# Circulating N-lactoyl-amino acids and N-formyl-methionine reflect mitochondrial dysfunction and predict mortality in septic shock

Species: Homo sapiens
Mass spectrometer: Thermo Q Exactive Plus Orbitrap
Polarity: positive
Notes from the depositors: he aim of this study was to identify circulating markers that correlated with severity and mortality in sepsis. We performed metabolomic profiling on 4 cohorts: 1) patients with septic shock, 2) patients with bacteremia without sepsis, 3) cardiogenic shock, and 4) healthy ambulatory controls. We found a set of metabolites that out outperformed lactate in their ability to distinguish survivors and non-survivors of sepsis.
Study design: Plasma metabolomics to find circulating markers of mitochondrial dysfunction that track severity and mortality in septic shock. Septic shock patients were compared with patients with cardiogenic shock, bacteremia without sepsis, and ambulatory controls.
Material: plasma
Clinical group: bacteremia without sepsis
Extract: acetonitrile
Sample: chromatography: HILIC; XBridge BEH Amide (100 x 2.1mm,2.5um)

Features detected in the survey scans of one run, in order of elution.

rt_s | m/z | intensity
191 | 337.142 | 1.7e5
191 | 267.059 | 1.4e5
191 | 396.163 | 1.3e5
191 | 463.161 | 1.3e5
191 | 195.077 | 1.1e5
191 | 136.112 | 1.0e5
191 | 399.163 | 1.0e5
191 | 168.066 | 9.4e4
191 | 554.144 | 8.8e4
191 | 317.056 | 7.3e4
191 | 220.108 | 6.8e4
191 | 294.957 | 6.6e4
191 | 479.201 | 5.6e4
191 | 408.180 | 5.5e4
192 | 512.224 | 7.7e5
192 | 370.172 | 7.4e5
192 | 113.405 | 3.1e5
192 | 114.733 | 3.0e5
192 | 158.118 | 2.4e5
192 | 193.163 | 2.3e5
192 | 370.208 | 1.3e5
192 | 426.144 | 1.1e5
192 | 98.919 | 8.6e4
193 | 274.201 | 1.7e5
194 | 172.119 | 1.1e6
194 | 114.058 | 8.7e5
194 | 124.087 | 3.4e5
194 | 152.022 | 3.1e5
194 | 155.093 | 1.5e5
195 | 339.141 | 1.2e6
195 | 249.107 | 9.0e5
195 | 332.243 | 6.0e5
195 | 208.133 | 5.3e5
195 | 371.166 | 3.1e5
195 | 99.043 | 2.6e5
195 | 86.070 | 1.2e5
197 | 226.082 | 6.2e5
197 | 100.076 | 2.4e5
197 | 258.108 | 2.0e5
197 | 256.300 | 1.8e5
